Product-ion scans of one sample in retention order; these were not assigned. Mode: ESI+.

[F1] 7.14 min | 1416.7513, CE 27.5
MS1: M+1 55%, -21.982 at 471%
1087.6833 100%, 1186.3683 28%, 837.4456 19%, 1288.3782 19%, 1379.0065 18%, 235.8699 17%, 129.0205 15%, 127.1531 15%

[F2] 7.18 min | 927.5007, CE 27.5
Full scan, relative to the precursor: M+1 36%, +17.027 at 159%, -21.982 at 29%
540.4785 100%, 91.9512 90%, 664.4677 83%, 286.9916 38%, 723.5407 34%, 86.0967 23%, 622.3276 21%, 596.8456 21%, 351.9601 18%, 152.8171 18%, 146.9835 18%, 347.9844 17%, 67.9636 13%

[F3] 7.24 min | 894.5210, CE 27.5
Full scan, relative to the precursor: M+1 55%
643.4713 100%, 146.9823 31%, 86.0967 25%, 767.4622 23%, 91.9495 12%, 621.4927 11%, 826.5327 11%, 89.0599 5%, 373.4049 5%, 133.0874 4%, 534.4483 4%

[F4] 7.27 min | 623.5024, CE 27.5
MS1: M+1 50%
91.9532 100%, 95.0857 51%, 332.1722 39%, 512.2419 36%, 69.0707 36%, 180.8837 36%, 365.7020 35%, 172.8190 34%, 264.0715 32%, 120.0811 32%, 119.0862 28%

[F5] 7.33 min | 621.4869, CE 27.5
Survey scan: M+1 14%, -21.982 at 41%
91.9488 100%, 91.9549 64%, 109.1013 52%, 67.0544 42%, 201.8020 41%, 176.9152 40%, 324.9923 40%, 153.9469 38%, 91.0544 36%, 69.0702 34%, 145.1379 33%

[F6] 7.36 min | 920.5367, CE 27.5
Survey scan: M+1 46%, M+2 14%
669.4875 100%, 146.9822 42%, 86.0967 25%, 793.4793 19%, 852.5540 9%, 647.5037 8%, 91.9491 5%, 513.2391 3%, 71.0736 2%, 81.0698 2%, 95.0860 2%, 669.6066 2%, 361.2742 2%, 93.0699 1%, 119.0858 1%, 169.9027 1%, 198.7862 1%, 652.7515 1%, 669.5871 1%, 67.0543 1%, 108.0215 1%

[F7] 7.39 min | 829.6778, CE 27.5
184.0739 100%, 86.0966 5%, 146.9820 3%, 646.4847 2%, 125.0000 2%, 91.9532 1%, 60.0811 1%, 104.1075 1%

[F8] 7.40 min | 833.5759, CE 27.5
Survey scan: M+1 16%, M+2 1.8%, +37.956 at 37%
184.0739 100%, 185.0775 32%, 186.0784 21%, 86.0967 5%, 60.0812 2%, 91.9525 2%, 187.0815 2%, 125.0001 2%, 87.1001 1%, 104.1077 1%

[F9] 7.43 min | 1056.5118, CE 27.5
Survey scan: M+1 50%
669.4875 100%, 91.9500 49%, 793.4702 46%, 852.5428 28%, 146.9823 26%, 86.0969 22%, 290.7597 16%, 348.0782 16%, 95.0580 14%, 547.4946 14%, 180.9965 13%

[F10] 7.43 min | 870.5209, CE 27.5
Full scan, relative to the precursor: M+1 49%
619.4716 100%, 146.9822 52%, 86.0967 35%, 743.4637 28%, 802.5372 16%, 597.4852 10%, 91.9510 7%, 311.2598 5%, 619.5771 3%, 619.3677 3%, 489.2416 3%, 81.0704 3%, 95.0860 2%, 71.0731 2%, 365.1969 2%, 798.8871 2%, 119.0848 2%, 205.8376 2%, 497.0914 2%, 164.9075 2%, 71.0973 1%, 619.5595 1%

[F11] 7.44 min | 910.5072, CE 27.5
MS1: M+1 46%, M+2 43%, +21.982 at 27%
669.4890 100%, 146.9822 56%, 91.9533 51%, 86.0966 32%, 793.4795 17%, 838.2949 17%, 528.6914 16%, 518.1874 16%, 460.3932 15%, 120.9772 15%, 467.6903 14%, 564.8753 14%, 493.1230 14%, 483.9166 14%, 153.9236 13%

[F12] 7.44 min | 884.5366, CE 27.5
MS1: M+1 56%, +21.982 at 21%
91.9512 100%, 619.4686 77%, 427.8175 21%, 133.0868 20%, 146.9823 20%, 93.0843 19%, 685.7948 19%, 443.5005 18%, 571.8912 17%, 139.1767 16%, 88.8658 16%

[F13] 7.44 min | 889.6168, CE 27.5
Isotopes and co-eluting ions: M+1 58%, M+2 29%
91.9532 100%, 184.0747 85%, 232.9661 27%, 766.8325 26%, 535.4519 25%, 173.9615 21%, 76.1105 20%, 78.8882 20%

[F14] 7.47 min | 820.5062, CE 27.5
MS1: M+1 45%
146.9822 100%, 569.4553 88%, 86.0967 46%, 91.9512 39%, 693.4476 36%, 547.4745 31%, 752.5175 27%, 184.0740 18%, 465.2403 7%, 761.4644 6%, 681.0119 6%, 637.4824 5%, 439.7587 5%, 804.0059 5%, 496.8401 5%, 265.8633 5%, 779.9727 5%, 84.8911 4%

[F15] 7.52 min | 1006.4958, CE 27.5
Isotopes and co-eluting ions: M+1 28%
91.9524 100%, 619.4738 62%, 802.5342 34%, 743.4606 25%, 146.9821 23%, 86.0966 23%, 458.0181 15%, 317.7215 15%, 359.2063 14%, 328.6961 13%, 567.6218 12%, 332.7883 12%

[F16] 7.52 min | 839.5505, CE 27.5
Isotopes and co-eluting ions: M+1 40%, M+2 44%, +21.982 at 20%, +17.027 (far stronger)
91.9527 100%, 184.0740 81%, 91.9472 43%, 828.7244 32%, 553.4787 31%, 760.6467 26%, 82.9570 25%

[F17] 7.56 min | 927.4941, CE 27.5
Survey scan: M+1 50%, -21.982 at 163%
286.9912 100%, 927.4995 15%, 91.9523 14%, 509.2049 11%, 219.9351 8%, 434.9359 8%, 89.0598 8%, 72.0029 7%, 110.8813 6%

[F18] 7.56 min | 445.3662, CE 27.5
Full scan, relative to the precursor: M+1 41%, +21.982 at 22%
445.3676 100%, 139.0758 77%, 91.9527 71%, 83.0856 68%, 71.0859 60%, 224.1001 41%, 203.1070 39%, 76.0671 31%

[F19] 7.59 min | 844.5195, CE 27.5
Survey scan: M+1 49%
162.9563 100%, 86.0967 95%, 91.9539 88%, 222.0150 52%, 184.0745 50%, 533.5952 37%, 710.2102 31%, 193.8501 29%, 285.0527 28%

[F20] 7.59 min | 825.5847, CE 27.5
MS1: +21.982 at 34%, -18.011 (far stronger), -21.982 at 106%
184.0741 100%, 642.5193 30%, 91.9495 28%, 86.0968 25%, 146.9826 16%, 91.9548 14%, 342.7346 12%, 527.8536 12%, 80.8904 11%, 167.0084 10%, 268.2947 10%, 98.1372 9%

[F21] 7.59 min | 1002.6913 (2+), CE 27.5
309.2794 100%, 1623.0148 21%, 310.2838 20%, 1114.7338 18%, 700.1743 18%, 1781.9532 17%, 249.6684 13%, 245.4658 12%, 142.4366 9%, 138.7205 8%

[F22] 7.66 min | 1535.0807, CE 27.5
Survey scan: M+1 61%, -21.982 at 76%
146.9821 100%, 595.4709 94%, 596.4732 52%, 719.4672 37%, 778.5323 31%, 720.4688 23%, 779.5429 22%, 573.4914 22%, 574.4907 18%, 645.4805 8%, 184.0734 8%, 528.4729 7%, 595.3761 7%, 1218.5936 6%, 1527.4550 6%, 1064.8206 6%, 618.8073 6%, 435.2197 5%

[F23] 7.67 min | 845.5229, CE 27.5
162.9560 100%, 86.0967 37%, 91.9542 22%, 91.9483 21%, 184.0738 15%, 346.1989 10%, 65.0638 9%, 114.0326 9%

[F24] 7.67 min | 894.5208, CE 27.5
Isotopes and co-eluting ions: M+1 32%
643.4699 100%, 146.9822 54%, 86.0969 53%, 91.9536 42%, 812.3829 28%, 123.9548 27%, 527.8073 26%, 207.2267 25%, 430.9018 23%

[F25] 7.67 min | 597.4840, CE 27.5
91.9499 100%, 311.2600 45%, 121.1017 41%, 69.0700 37%, 95.0859 37%, 97.1015 34%, 107.0860 29%, 484.4594 29%, 81.0701 29%, 109.1023 27%, 572.6598 26%, 292.2488 26%, 108.1330 26%, 67.0545 25%

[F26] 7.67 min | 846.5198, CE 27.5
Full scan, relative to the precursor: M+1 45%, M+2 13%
146.9822 100%, 595.4714 91%, 86.0967 37%, 719.4650 31%, 573.4890 28%, 778.5386 25%, 91.9499 4%, 465.2384 4%, 81.0701 3%, 162.9563 3%, 184.0739 2%, 79.9400 2%, 188.0089 2%, 164.9920 2%, 524.3119 2%, 95.0861 2%, 71.0732 1%, 67.0544 1%, 111.0508 1%, 123.1176 1%, 475.3640 1%, 402.9860 1%

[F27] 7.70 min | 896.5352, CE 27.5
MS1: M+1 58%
645.4874 100%, 146.9823 48%, 769.4807 28%, 86.0967 25%, 828.5567 14%, 623.5058 7%, 337.2743 5%, 489.2359 3%, 91.9541 2%, 91.9481 2%, 465.2407 2%, 81.0705 1%, 92.0616 1%, 95.0860 1%, 164.9936 1%, 188.0091 1%, 843.7112 1%

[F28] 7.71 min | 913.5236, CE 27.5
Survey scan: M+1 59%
645.4878 100%, 146.9819 53%, 91.9505 31%, 769.4752 27%, 86.0966 26%, 828.5513 22%, 146.9722 10%, 593.2875 9%, 149.8164 8%, 413.9815 8%, 145.9292 7%

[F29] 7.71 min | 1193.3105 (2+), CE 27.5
645.4840 100%, 619.4785 90%, 1347.1808 61%, 595.4706 58%, 778.5554 52%, 845.7716 47%, 633.7773 44%, 243.4247 35%, 219.6047 34%, 249.0231 32%, 186.9966 30%, 180.1466 27%

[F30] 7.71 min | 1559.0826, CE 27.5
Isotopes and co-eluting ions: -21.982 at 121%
146.9821 100%, 645.4921 72%, 619.4756 52%, 595.4749 51%, 778.5410 39%, 596.4777 36%, 620.4784 33%, 769.4854 32%, 719.4711 31%, 695.4009 25%, 583.9354 25%, 184.0734 22%, 401.8364 22%, 238.0283 18%, 130.3550 14%, 146.9919 13%, 117.8459 12%, 115.5624 12%, 132.1352 11%

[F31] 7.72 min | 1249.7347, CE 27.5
1249.7390 100%, 91.9499 40%, 645.4826 37%, 146.9821 35%, 595.4706 26%, 884.6005 21%, 646.4937 17%, 779.5378 13%, 1054.0522 12%, 768.0093 12%, 778.5293 12%, 765.7634 11%, 596.4746 11%, 970.3867 11%, 348.7014 10%, 98.8924 9%, 294.7903 9%

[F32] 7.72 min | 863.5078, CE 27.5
146.9821 100%, 595.4725 98%, 91.9521 59%, 778.5339 40%, 86.0967 33%, 719.4623 26%, 737.6436 19%, 612.1013 18%, 463.3294 16%, 165.8617 14%

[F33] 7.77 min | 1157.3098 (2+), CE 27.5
595.4718 100%, 778.5500 54%, 596.4796 54%, 779.5485 50%, 719.4709 49%, 720.4713 44%, 1828.7261 41%, 616.7939 38%, 573.4955 36%, 666.8956 32%, 224.7345 24%, 195.5710 21%

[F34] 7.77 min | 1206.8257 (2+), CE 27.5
645.4880 100%, 769.4783 39%, 828.5554 38%, 595.4704 35%, 646.4889 33%, 778.5359 20%, 719.4753 18%, 829.5649 12%, 770.4907 11%, 596.4800 8%, 645.5910 7%, 623.5119 7%, 779.5339 5%, 1284.7115 5%, 559.8292 5%, 1106.8904 5%, 1050.9788 4%, 489.2506 4%, 301.3819 4%, 450.3193 4%, 382.0961 4%, 194.6557 3%, 190.8332 3%, 175.9941 3%, 260.0174 3%, 187.3568 3%, 205.5972 3%

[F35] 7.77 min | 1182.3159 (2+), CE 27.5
595.4695 100%, 778.5380 66%, 719.4611 60%, 645.4912 58%, 779.5496 51%, 596.4711 45%, 646.4911 45%, 720.4747 38%, 828.5559 33%, 769.4852 29%, 770.4868 25%, 829.5583 18%, 573.4872 17%, 597.4807 14%, 830.5714 14%, 1457.2844 13%, 1212.9969 12%, 520.4053 11%, 563.4490 10%, 184.0739 8%, 208.3370 7%

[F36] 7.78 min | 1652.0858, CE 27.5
645.4936 100%, 646.4940 75%, 146.9822 74%, 595.4776 67%, 719.4667 59%, 769.4819 54%, 829.5615 45%, 828.5554 36%, 596.4802 32%, 617.7406 31%, 619.4763 30%, 1027.2489 30%, 569.4022 28%, 969.8971 28%, 754.2275 28%, 661.2413 27%, 303.5109 26%, 718.1033 26%, 417.1855 23%, 427.1430 22%, 244.1450 22%, 281.9786 21%, 227.3406 21%, 184.0751 20%, 214.2494 18%, 127.2100 12%

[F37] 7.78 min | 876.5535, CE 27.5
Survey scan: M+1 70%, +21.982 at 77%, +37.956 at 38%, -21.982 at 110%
91.9542 100%, 91.9483 89%, 469.7829 53%, 88.0621 53%, 141.0402 53%, 649.2853 52%, 85.9426 49%

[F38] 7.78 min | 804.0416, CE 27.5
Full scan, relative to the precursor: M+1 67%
184.0739 100%, 146.9822 43%, 620.4743 38%, 86.0966 22%, 91.9519 9%, 619.4726 6%, 744.4647 5%, 621.4766 4%, 598.4899 4%, 87.1000 3%, 313.2747 2%, 314.2772 2%, 147.9854 2%, 68.9410 2%, 124.9999 2%, 57.0703 1%, 745.4708 1%, 461.3900 1%, 71.0734 1%, 104.1074 1%, 91.0547 1%, 85.1017 1%, 442.2411 1%, 185.0762 1%, 212.0171 1%, 406.9902 1%

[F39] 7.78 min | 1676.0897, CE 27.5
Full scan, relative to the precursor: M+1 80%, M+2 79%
645.4898 100%, 619.4725 65%, 146.9816 34%, 635.7952 31%, 1317.7034 30%, 885.2737 28%, 366.6598 25%, 401.0683 24%, 218.6471 22%, 178.9838 19%

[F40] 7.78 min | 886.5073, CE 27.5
645.4868 100%, 146.9821 53%, 91.9531 44%, 769.4808 31%, 86.0969 31%, 726.1937 17%, 426.2218 15%, 263.8765 14%, 78.1138 12%

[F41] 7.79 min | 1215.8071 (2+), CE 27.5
595.4727 100%, 778.5395 93%, 645.4899 92%, 719.4639 73%, 828.5588 65%, 984.7545 44%, 782.0312 42%, 1167.4296 39%, 476.6304 37%, 596.4743 35%, 507.8179 34%, 461.3997 33%, 445.9114 33%, 393.3248 30%, 245.2873 29%, 255.5933 28%, 352.5489 26%, 206.6310 26%, 303.8268 24%

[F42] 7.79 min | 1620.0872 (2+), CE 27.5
645.4879 100%, 631.4723 75%, 769.4846 74%, 1827.4810 71%, 869.6725 68%, 671.1985 64%, 779.5425 63%, 549.6000 59%, 305.3947 52%

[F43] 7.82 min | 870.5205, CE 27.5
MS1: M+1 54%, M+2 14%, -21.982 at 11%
619.4716 100%, 146.9824 47%, 743.4648 31%, 86.0966 27%, 802.5466 17%, 597.4850 8%, 91.9494 8%, 313.2757 7%, 91.9553 6%, 201.1597 4%, 495.9583 3%, 516.8157 3%, 226.1698 3%, 89.0592 3%, 67.0543 3%, 117.8498 3%, 66.9124 3%

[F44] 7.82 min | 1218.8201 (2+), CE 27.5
645.4872 100%, 769.4828 44%, 619.4748 43%, 828.5529 35%, 743.4662 28%, 802.5390 28%, 778.5418 21%, 646.4949 20%, 829.5618 19%, 769.1637 16%, 1566.1013 15%, 918.9548 14%, 538.4332 11%, 276.6566 10%, 186.4618 9%

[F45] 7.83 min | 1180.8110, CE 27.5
146.9820 100%, 619.4676 80%, 91.9543 63%, 91.9484 58%, 1076.9395 38%, 1060.2489 36%, 1000.4824 34%, 595.4658 34%, 382.6754 33%, 190.7867 32%, 486.7145 29%, 180.9390 27%, 86.0968 26%

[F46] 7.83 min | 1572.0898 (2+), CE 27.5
1627.8802 100%, 1527.4784 94%, 2265.4038 87%, 1566.8048 84%, 726.4869 81%, 410.4011 60%, 227.8329 56%, 217.4818 47%

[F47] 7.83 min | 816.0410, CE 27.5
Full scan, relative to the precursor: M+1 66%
91.9523 100%, 184.0743 63%, 146.9825 30%, 464.7910 18%

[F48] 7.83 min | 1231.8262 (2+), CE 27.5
645.4901 100%, 828.5621 31%, 769.4811 30%, 1614.4783 26%, 646.4938 26%, 1348.6874 24%, 1453.9159 24%, 743.4709 22%, 655.0179 21%, 466.3152 19%, 364.1809 18%, 266.2437 17%, 189.6786 17%, 206.0088 15%

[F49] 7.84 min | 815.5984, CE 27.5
184.0744 100%, 91.9513 68%, 146.9829 33%, 632.4728 27%, 471.6586 20%, 368.2826 20%, 597.6418 19%, 86.0971 19%, 357.1192 18%, 535.8127 18%, 61.9661 15%

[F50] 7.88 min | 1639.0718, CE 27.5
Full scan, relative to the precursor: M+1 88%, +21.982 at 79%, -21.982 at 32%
184.0738 100%, 146.9818 6%, 812.4954 5%, 465.3061 4%, 558.6653 4%, 637.3008 3%, 182.3051 2%, 120.1795 2%

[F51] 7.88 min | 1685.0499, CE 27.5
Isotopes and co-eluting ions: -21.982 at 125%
621.4858 100%, 146.9824 47%, 745.4774 40%, 619.4728 29%, 804.5488 27%, 620.4771 18%, 599.5050 17%, 286.9919 14%, 743.4645 14%, 744.4682 13%, 465.2405 12%, 184.0746 12%, 1313.4095 11%, 1148.8586 11%, 370.4847 10%, 786.3505 10%, 312.5103 9%, 456.8138 8%, 416.2619 8%, 146.9911 8%, 230.8065 8%, 202.0312 6%

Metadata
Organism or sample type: Mus musculus
Mass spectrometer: Thermo Q Exactive Orbitrap
Study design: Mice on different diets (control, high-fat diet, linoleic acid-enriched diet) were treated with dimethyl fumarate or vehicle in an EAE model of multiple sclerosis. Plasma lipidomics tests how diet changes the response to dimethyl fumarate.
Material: blood plasma
Treatment: vehicle
Medium: control diet
Run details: sample source: Plasma
Data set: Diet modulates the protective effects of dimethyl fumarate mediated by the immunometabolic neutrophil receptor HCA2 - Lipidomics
